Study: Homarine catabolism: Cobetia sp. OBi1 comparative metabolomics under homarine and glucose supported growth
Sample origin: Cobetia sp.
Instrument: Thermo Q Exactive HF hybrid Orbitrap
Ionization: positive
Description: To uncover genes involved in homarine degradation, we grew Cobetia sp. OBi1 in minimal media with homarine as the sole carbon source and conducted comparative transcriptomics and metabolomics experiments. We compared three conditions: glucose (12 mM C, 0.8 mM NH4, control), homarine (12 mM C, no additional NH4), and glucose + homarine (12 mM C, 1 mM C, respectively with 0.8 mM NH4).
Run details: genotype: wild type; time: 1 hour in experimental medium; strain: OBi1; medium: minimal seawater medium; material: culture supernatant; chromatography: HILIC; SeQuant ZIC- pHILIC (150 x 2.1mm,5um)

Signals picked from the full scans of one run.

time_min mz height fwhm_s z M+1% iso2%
6.22 140.144 5.7e4 16 - - -
6.22 148.087 4.2e4 59 - - -
6.22 138.103 3.9e4 11 - - -
6.22 135.067 2.3e4 12 - - -
6.22 213.124 2.3e4 16 - - -
6.22 108.045 2.1e4 24 - - -
6.22 464.375 2.0e4 8 - - -
6.23 134.072 2.6e4 59 - - -
6.23 295.128 2.2e4 14 - - -
6.23 202.964 2.0e4 16 - - -
6.23 160.097 1.8e4 11 - - -
6.25 150.092 2.0e4 11 - - -
6.25 197.129 2.0e4 23 - - -
6.25 198.149 2.0e4 30 - - -
6.26 218.970 3.0e4 22 - - -
6.26 140.071 2.1e4 6 - - -
6.26 310.311 2.0e4 6 - - -
6.28 124.040 1.3e5 57 - - -
6.28 240.104 4.9e4 11 - - -
6.28 147.056 3.7e4 65 - - -
6.28 258.280 2.9e4 59 - - -
6.28 332.186 2.4e4 9 - - -
6.28 198.113 2.4e4 6 - - -
6.28 166.087 2.2e4 20 - - -
6.28 77.039 2.0e4 9 - - -
6.28 68.050 2.0e4 5 - - -
6.30 188.092 1.1e5 24 - - -
6.30 223.977 6.9e4 178 - - -
6.30 133.064 3.0e4 9 - - -
6.30 256.166 2.6e4 44 - - -
6.30 135.081 2.5e4 29 - - -
6.30 282.031 2.4e4 17 - - -
6.30 84.045 2.1e4 36 - - -
6.31 101.108 4.9e4 42 - - -
6.31 288.290 4.6e4 85 - - -
6.31 151.087 3.6e4 45 - - -
6.31 126.078 3.2e4 12 - - -
6.31 397.167 3.2e4 19 - - -
6.31 302.306 3.0e4 56 - - -
6.31 156.139 2.9e4 11 - - -
6.31 449.338 2.6e4 48 - - -
6.31 220.170 2.4e4 35 - - -
6.31 251.985 2.3e4 6 - - -
6.31 175.098 2.2e4 28 - - -
6.31 153.091 2.1e4 15 - - -
6.31 248.140 2.0e4 7 - - -
6.31 272.295 1.9e4 7 - - -
6.31 186.222 1.7e4 17 - - -
6.31 202.108 1.7e4 14 - - -
6.33 212.074 6.9e4 57 - - -
6.33 125.091 4.6e4 45 - - -
6.33 88.051 4.5e4 28 - - -
6.33 140.062 3.8e4 17 - - -
6.33 189.114 3.3e4 58 - - -
6.33 177.114 2.6e4 50 - - -
6.33 117.103 2.5e4 20 - - -
6.33 428.276 2.5e4 11 - - -
6.33 384.359 2.0e4 11 - - -
6.33 262.144 1.9e4 9 - - -
6.33 198.018 1.9e4 10 - - -
6.34 279.160 3.6e4 44 - - -
6.34 234.186 3.6e4 57 - - -
6.34 150.103 3.5e4 27 - - -
6.34 170.027 2.7e4 21 - - -
6.34 521.359 2.6e4 16 - - -
6.34 721.508 2.6e4 11 - - -
6.34 286.160 2.5e4 15 - - -
6.34 109.102 2.5e4 21 - - -
6.34 273.127 2.5e4 41 - - -
6.34 188.129 2.4e4 36 - - -
6.34 407.051 2.3e4 21 - - -
6.36 166.098 6.4e4 50 - - -
6.36 371.327 4.1e4 39 - - -
6.36 273.254 3.9e4 79 - - -
6.36 323.057 2.6e4 30 - - -
6.36 79.042 2.3e4 17 - - -
6.36 663.455 2.2e4 13 - - -
6.36 171.138 2.2e4 8 - - -
6.36 154.098 2.2e4 11 - - -
6.37 244.264 4.6e4 52 - - -
6.37 102.067 3.4e4 31 - - -
6.37 140.107 2.9e4 46 - - -
6.37 148.040 2.8e4 10 - - -
6.37 176.093 1.8e4 8 - - -
6.37 416.374 1.7e4 10 - - -
6.37 143.981 1.7e4 7 - - -
6.37 133.134 1.7e4 5 - - -
6.37 122.060 1.7e4 6 - - -
6.39 158.118 3.0e4 36 - - -
6.39 150.113 1.7e4 8 - - -
6.40 73.077 1.5e5 6 - - -
6.40 158.097 3.0e4 43 - - -
6.40 126.103 2.8e4 54 - - -
6.40 210.124 2.7e4 20 - - -
6.40 134.097 2.1e4 32 - - -
6.42 142.123 4.1e4 42 - - -
6.42 207.124 3.6e4 57 - - -
6.42 107.071 3.3e4 33 - - -
6.42 464.374 2.5e4 9 - - -
6.42 155.118 2.4e4 31 - - -
6.42 77.039 2.0e4 12 - - -
6.42 229.073 1.9e4 12 - - -
6.42 182.980 1.7e4 6 - - -
6.43 111.067 1.3e5 40 - - -
6.43 123.056 3.8e4 57 - - -
6.43 313.997 3.2e4 57 - - -
6.43 84.082 2.2e4 28 - - -
6.43 340.349 1.8e4 18 - - -
6.43 97.992 1.7e4 17 - - -
6.45 294.124 7.8e4 113 - - -
6.45 105.045 6.3e4 11 - - -
6.45 213.094 1.7e4 7 - - -
6.46 344.299 2.3e4 17 - - -
6.46 243.207 2.2e4 49 - - -
6.46 251.985 2.0e4 29 - - -
6.46 291.273 1.9e4 17 - - -
6.48 75.056 1.2e5 55 - - -
6.48 216.095 2.9e4 26 - - -
6.48 125.973 1.9e4 7 - - -
6.49 185.165 2.7e4 36 - - -
6.49 231.252 2.3e4 26 - - -
6.49 106.066 1.8e4 6 - - -
6.51 126.067 8.4e4 126 - - -
6.51 105.045 6.9e4 11 - - -
6.51 240.143 5.9e4 43 - - -
6.51 136.022 4.3e4 50 - - -
6.51 208.935 2.4e4 24 - - -
6.51 143.040 2.2e4 15 - - -
6.52 310.045 3.3e4 34 - - -
6.52 709.516 2.3e4 36 - - -
6.54 111.045 9.1e4 23 - - -
6.54 178.058 3.8e4 29 - - -
6.54 95.086 3.0e4 41 - - -
6.54 236.074 2.3e4 31 - - -
6.54 132.066 2.1e4 10 - - -
6.54 165.103 1.8e4 12 - - -
6.56 126.077 3.3e4 16 - - -
6.56 117.103 2.1e4 32 - - -
6.56 153.066 1.9e4 21 - - -
6.56 143.981 1.8e4 7 - - -
6.57 75.101 1.5e5 65 - - -
6.57 109.077 1.1e5 56 - - -
6.57 133.064 3.1e4 15 - - -
6.57 196.028 3.0e4 16 - - -
6.57 193.134 2.8e4 59 - - -
6.57 90.056 2.8e4 27 - - -
6.57 124.076 2.7e4 26 - - -
6.57 663.454 2.3e4 6 - - -
6.57 371.093 1.9e4 13 - - -
6.57 248.140 1.7e4 6 - - -
6.57 164.107 1.7e4 19 - - -
6.59 191.139 7.5e4 25 - - -
6.59 135.056 3.1e4 17 - - -
6.59 316.285 2.6e4 34 - - -
6.59 306.182 2.2e4 29 - - -
6.59 397.167 2.1e4 14 - - -
6.59 511.069 2.0e4 5 - - -
6.59 182.980 2.0e4 20 - - -
6.60 140.034 1.1e5 19 - - -
6.60 163.098 4.8e4 22 - - -
6.60 340.084 4.2e4 67 - - -
6.60 231.077 2.8e4 47 - - -
6.60 165.095 2.6e4 11 - - -
6.60 82.066 2.5e4 33 - - -
6.60 279.060 2.4e4 13 - - -
6.60 159.031 2.1e4 12 - - -
6.60 365.317 2.0e4 9 - - -
6.60 112.040 2.0e4 18 - - -
6.60 166.087 1.9e4 11 - - -
6.62 185.013 2.5e4 19 - - -
6.62 150.113 2.1e4 22 - - -
6.63 229.200 3.0e4 58 - - -
6.63 101.080 2.6e4 28 - - -
6.63 129.103 2.3e4 52 - - -
6.65 230.248 1.1e5 96 - - -
6.65 315.301 5.9e4 40 - - -
6.65 139.053 4.2e4 32 - - -
6.65 317.009 2.6e4 15 - - -
6.65 109.040 2.5e4 25 - - -
6.65 72.045 2.3e4 36 - - -
6.65 186.113 2.0e4 6 - - -
6.65 431.385 2.0e4 14 - - -
6.66 332.186 2.3e4 31 - - -
6.66 121.076 2.3e4 14 - - -
6.66 241.004 1.9e4 9 - - -
6.66 224.111 1.9e4 6 - - -
6.66 278.066 1.9e4 5 - - -
6.66 140.011 1.9e4 7 - - -
6.68 109.102 2.4e4 30 - - -
6.68 209.154 1.9e4 8 - - -
6.68 251.223 1.9e4 16 - - -
6.68 262.144 1.6e4 7 - - -
6.69 156.139 2.4e4 20 - - -
6.69 204.124 2.2e4 19 - - -
6.69 189.135 1.9e4 6 - - -
6.69 157.098 1.7e4 9 - - -
6.71 140.127 3.2e4 46 - - -
6.71 208.170 3.1e4 19 - - -
6.71 126.092 2.4e4 33 - - -
6.71 179.064 2.1e4 8 - - -
